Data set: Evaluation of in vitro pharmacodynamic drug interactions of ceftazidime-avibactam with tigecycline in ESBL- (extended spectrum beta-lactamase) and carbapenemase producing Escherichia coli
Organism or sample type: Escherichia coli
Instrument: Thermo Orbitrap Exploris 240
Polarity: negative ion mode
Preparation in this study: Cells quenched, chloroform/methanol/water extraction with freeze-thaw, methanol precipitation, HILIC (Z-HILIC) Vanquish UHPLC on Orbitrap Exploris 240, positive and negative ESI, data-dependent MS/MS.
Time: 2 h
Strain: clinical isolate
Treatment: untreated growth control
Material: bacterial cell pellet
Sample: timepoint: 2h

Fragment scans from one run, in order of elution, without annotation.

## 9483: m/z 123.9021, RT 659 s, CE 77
m/z (Th)   rel_int
123.9022   1000
59.1413    26
43.1820    27
40.1436    29

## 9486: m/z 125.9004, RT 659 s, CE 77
m/z (Th)   rel_int
125.9000   1000
102.5366   40
85.3701    40
45.4167    35
43.2922    38

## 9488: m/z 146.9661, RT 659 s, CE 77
m/z (Th)   rel_int
61.9885    1000

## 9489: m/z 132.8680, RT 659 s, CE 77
m/z (Th)   rel_int
132.8681   1000
98.2405    18
92.2926    19
49.2504    15

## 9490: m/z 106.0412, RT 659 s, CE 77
m/z (Th)   rel_int
106.0415   1000
84.9914    445

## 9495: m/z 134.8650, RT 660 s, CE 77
m/z (Th)   rel_int
134.8658   1000
99.9258    184
96.0181    20

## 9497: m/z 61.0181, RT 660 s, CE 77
m/z (Th)   rel_int
61.0182    1000

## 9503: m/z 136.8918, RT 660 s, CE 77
m/z (Th)   rel_int
136.8918   1000
99.9261    118
98.9649    37

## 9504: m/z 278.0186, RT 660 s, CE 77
m/z (Th)   rel_int
173.0050   1000
170.9895   978
165.9709   499
113.9440   797

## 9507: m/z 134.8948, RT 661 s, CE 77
m/z (Th)   rel_int
134.8948   1000
127.5820   16
99.9259    127
83.4534    17
70.5588    16
62.5087    14
62.1673    18
47.1305    14
44.8306    15
42.3642    15

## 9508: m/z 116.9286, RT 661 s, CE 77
m/z (Th)   rel_int
116.9287   1000
99.9259    336
59.0140    16

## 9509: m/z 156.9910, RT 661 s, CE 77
m/z (Th)   rel_int
111.9743   56
62.9855    51
59.0139    1000

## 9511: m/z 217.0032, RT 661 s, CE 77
m/z (Th)   rel_int
177.7336   83
174.9931   225
134.7890   88
102.1954   87
76.5928    73
69.7941    77
59.0139    1000
55.5581    80

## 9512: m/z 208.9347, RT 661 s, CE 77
m/z (Th)   rel_int
174.8252   851
127.6719   896
102.0358   815
99.6789    840
83.5537    1000
68.3883    824

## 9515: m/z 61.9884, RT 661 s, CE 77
m/z (Th)   rel_int
61.9884    1000
45.9935    63

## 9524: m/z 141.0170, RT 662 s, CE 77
m/z (Th)   rel_int
59.0139    1000

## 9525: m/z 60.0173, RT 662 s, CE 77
m/z (Th)   rel_int
60.0173    1000

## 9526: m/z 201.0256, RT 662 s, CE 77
m/z (Th)   rel_int
157.0362   62
59.0139    1000

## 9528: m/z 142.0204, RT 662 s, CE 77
m/z (Th)   rel_int
112.3513   142
87.3622    114
60.0172    884
59.0140    1000
45.6824    114

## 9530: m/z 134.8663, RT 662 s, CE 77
m/z (Th)   rel_int
134.8657   1000
129.3266   21
99.9258    161
66.8600    19
56.7098    20
47.2033    15

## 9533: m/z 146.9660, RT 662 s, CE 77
m/z (Th)   rel_int
61.9884    1000
45.9935    43

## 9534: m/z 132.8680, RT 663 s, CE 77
m/z (Th)   rel_int
132.8680   1000
126.9816   18
115.0036   17
68.8997    19
63.9135    17
48.0779    17

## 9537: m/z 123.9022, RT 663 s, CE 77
m/z (Th)   rel_int
123.9021   1000
108.0484   29
94.0296    34
59.9198    28
44.9903    27

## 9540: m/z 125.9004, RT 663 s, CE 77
m/z (Th)   rel_int
125.9001   1000
70.3434    44
50.7266    36
49.8424    38
45.2136    40
42.6118    37

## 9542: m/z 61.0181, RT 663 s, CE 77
m/z (Th)   rel_int
61.0181    1000

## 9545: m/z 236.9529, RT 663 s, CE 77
m/z (Th)   rel_int
116.9287   1000
99.9256    389
59.0140    52

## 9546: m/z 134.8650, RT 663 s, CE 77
m/z (Th)   rel_int
134.8656   1000
99.9259    119
75.7507    18

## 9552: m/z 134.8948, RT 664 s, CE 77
m/z (Th)   rel_int
134.8948   1000
99.9259    139
80.6198    14
71.4841    17
65.4176    15
47.1624    14

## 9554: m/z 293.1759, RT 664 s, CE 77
m/z (Th)   rel_int
254.3897   88
236.1060   452
221.1549   1000
220.1466   441
142.6899   93
134.4097   100
52.2269    82

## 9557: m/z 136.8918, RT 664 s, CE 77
m/z (Th)   rel_int
136.8916   1000
99.9259    106
50.9956    45
49.0772    51
